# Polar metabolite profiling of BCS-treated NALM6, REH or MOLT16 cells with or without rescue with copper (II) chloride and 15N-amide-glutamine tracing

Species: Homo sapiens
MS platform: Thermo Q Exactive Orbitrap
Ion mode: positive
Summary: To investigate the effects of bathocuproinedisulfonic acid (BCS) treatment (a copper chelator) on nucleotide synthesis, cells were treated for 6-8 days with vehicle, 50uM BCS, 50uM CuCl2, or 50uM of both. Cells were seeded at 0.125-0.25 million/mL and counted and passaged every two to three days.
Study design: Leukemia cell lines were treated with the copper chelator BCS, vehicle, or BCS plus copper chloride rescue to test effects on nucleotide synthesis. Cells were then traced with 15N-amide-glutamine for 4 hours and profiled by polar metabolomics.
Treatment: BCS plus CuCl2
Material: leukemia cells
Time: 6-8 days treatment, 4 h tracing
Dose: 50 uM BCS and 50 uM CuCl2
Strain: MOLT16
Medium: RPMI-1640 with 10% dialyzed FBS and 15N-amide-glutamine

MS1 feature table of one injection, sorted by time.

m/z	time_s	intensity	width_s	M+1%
333.104	636	4.3e5	15	-
248.087	636	2.2e5	15	-
461.015	636	1.9e5	10	-
319.160	636	1.1e5	9	-
459.088	636	1.0e5	19	-
123.100	636	9.3e4	93	-
371.128	637	9.5e5	33	14
201.051	637	4.0e5	13	-
246.060	637	2.5e5	47	-
301.052	637	1.3e5	24	-
183.041	637	1.3e5	13	-
209.003	639	2.8e5	24	-
475.095	639	2.4e5	34	-
626.117	639	2.2e5	18	-
375.088	639	2.0e5	32	-
234.077	639	1.1e5	30	-
433.094	639	1.0e5	12	-
280.065	640	4.8e5	18	-
347.058	640	3.1e5	18	-
146.165	640	1.8e5	33	-
399.143	640	7.3e4	15	-
335.072	642	2.6e5	12	-
397.164	642	1.8e5	43	-
317.047	642	1.4e5	21	-
329.047	642	1.1e5	10	-
124.040	642	7.3e4	19	-
274.103	643	9.2e5	6	-
213.087	643	9.2e5	6	-
260.076	643	8.7e5	35	-
383.092	643	8.5e5	7	-
233.077	643	8.1e5	6	-
171.077	643	7.9e5	6	-
320.107	643	7.6e5	6	-
185.056	643	7.0e5	6	-
289.054	643	6.7e5	6	-
217.082	643	5.4e5	7	-
348.054	643	5.2e5	6	-
406.058	643	5.2e5	4	-
259.092	643	3.5e5	6	-
112.087	643	3.1e5	30	-
153.066	643	2.7e5	6	-
388.047	643	2.7e5	10	-
129.066	643	2.6e5	6	-
390.102	643	2.6e5	40	-
302.097	643	2.5e5	6	-
167.045	643	2.4e5	6	-
408.112	643	2.4e5	56	-
294.129	643	2.3e5	4	-
139.050	643	2.3e5	13	-
277.074	643	2.3e5	29	-
452.103	643	2.2e5	44	-
404.129	643	2.2e5	13	-
202.071	643	2.1e5	37	-
394.077	643	2.1e5	31	-
241.082	643	1.9e5	10	-
157.061	643	1.7e5	24	-
345.055	643	1.6e5	27	-
342.102	643	1.4e5	37	-
190.108	643	1.3e5	62	-
237.108	643	1.3e5	18	-
343.075	643	1.3e5	19	-
194.118	643	1.2e5	242	-
358.123	643	1.2e5	19	-
295.076	645	4.0e5	15	-
262.055	645	1.0e5	13	-
430.107	646	2.8e5	54	-
158.165	646	1.2e5	25	-
507.103	646	1.2e5	19	-
472.130	646	1.1e5	24	-
172.142	646	8.0e4	21	-
307.025	646	7.8e4	9	-
230.027	648	8.3e5	43	8
95.060	648	5.7e5	41	-
447.067	648	5.3e5	13	19
324.058	648	2.5e5	13	-
203.053	648	1.5e5	7	-
481.129	648	7.7e4	19	-
348.074	649	7.4e5	22	18
385.026	649	3.5e5	13	-
246.001	649	1.2e5	22	-
325.063	649	9.8e4	15	-
461.358	649	9.5e4	44	-
311.050	649	9.1e4	16	-
358.075	649	8.4e4	16	-
222.983	649	8.1e4	7	-
302.242	649	7.8e4	21	-
346.039	649	7.8e4	9	-
474.098	649	7.0e4	12	-
285.071	651	4.6e5	28	-
391.035	651	1.3e5	10	-
190.050	651	1.2e5	498	-
392.128	651	1.2e5	13	-
146.981	651	1.2e5	233	-
598.000	652	3.4e5	30	28
342.042	652	2.5e5	34	-
150.998	652	1.5e5	10	-
362.068	654	4.5e5	12	-
360.054	654	2.9e5	37	-
517.130	654	1.9e5	50	-
346.075	654	1.6e5	37	-
205.082	654	1.4e5	16	-
281.037	654	1.3e5	15	-
363.102	654	1.3e5	21	-
161.056	654	1.2e5	18	-
410.121	654	1.0e5	13	-
476.115	654	9.3e4	16	-
313.029	654	9.2e4	9	-
299.036	654	8.1e4	6	-
228.232	654	7.6e4	9	-
164.103	655	5.2e5	6	-
104.107	655	4.7e5	46	-
277.102	655	4.2e5	9	-
318.092	655	3.6e5	19	-
247.092	655	3.4e5	7	-
290.240	655	1.1e5	501	-
372.131	655	8.2e4	15	-
103.058	655	8.1e4	21	-
82.014	655	7.3e4	16	-
512.161	655	6.8e4	7	-
318.080	657	7.5e5	15	10
389.080	657	5.2e5	16	-
273.036	657	2.4e5	16	-
416.000	657	1.3e5	136	-
467.100	657	1.2e5	15	-
716.120	657	9.1e4	21	-
136.062	658	7.0e5	59	-
484.129	658	5.4e5	19	18
277.054	658	8.6e4	16	-
151.097	658	8.3e4	24	-
370.037	658	7.8e4	7	-
448.120	659	5.0e5	40	18
385.086	659	2.0e5	19	-
385.037	659	1.4e5	16	-
403.097	659	1.3e5	41	-
663.452	659	1.1e5	158	-
326.047	659	1.0e5	18	-
315.173	659	8.2e4	22	-
128.144	659	7.3e4	13	-
349.086	661	7.3e5	21	18
229.045	661	3.4e5	13	-
274.055	661	3.1e5	21	-
310.076	661	2.7e5	78	-
186.017	661	2.6e5	15	-
288.082	661	1.9e5	18	-
333.092	661	1.6e5	28	-
175.072	661	1.5e5	13	-
336.103	661	1.5e5	38	-
489.100	661	1.3e5	35	-
436.120	661	1.1e5	18	-
256.263	661	8.4e4	16	-
313.066	662	9.3e5	18	15
232.081	662	7.0e5	25	-
331.076	662	6.1e5	32	13
366.101	662	5.8e5	16	-
81.998	662	1.8e5	6	-
335.059	662	1.4e5	18	-
216.018	662	1.3e5	13	-
328.076	662	1.2e5	25	-
739.024	662	9.8e4	7	-
180.045	662	9.6e4	15	-
200.056	662	9.4e4	29	-
237.164	662	8.6e4	21	-
113.023	662	7.8e4	16	-
249.060	662	7.1e4	9	-
260.076	664	5.6e5	16	-
338.071	664	5.0e5	40	-
551.955	664	2.8e5	22	-
282.081	664	2.6e5	26	-
406.005	664	2.5e5	13	-
286.055	664	2.3e5	21	-
589.043	664	2.2e5	19	-
292.066	664	2.2e5	28	-
222.061	664	2.1e5	23	-
97.029	664	1.5e5	13	-
380.081	664	1.2e5	55	-
177.066	664	1.1e5	29	-
426.068	664	1.1e5	7	-
896.059	664	9.7e4	10	-
244.045	664	8.6e4	15	-
459.088	664	8.1e4	18	-
422.035	665	5.7e5	16	-
759.970	665	5.6e5	21	-
275.039	665	3.6e5	15	-
753.965	665	2.0e5	19	-
370.096	665	1.8e5	55	-
761.968	665	1.3e5	19	-
567.061	665	1.3e5	12	-
240.050	665	1.1e5	15	-
746.096	665	1.1e5	10	-
305.060	665	9.9e4	7	-
97.027	665	9.2e4	13	-
476.033	665	8.6e4	16	-
216.050	665	8.2e4	21	-
328.086	665	7.4e4	12	-
589.009	667	9.4e5	16	29
180.051	667	3.5e5	12	-
547.001	667	3.3e5	16	-
236.124	667	2.5e5	18	-
479.114	667	2.3e5	31	-
81.999	667	2.2e5	9	-
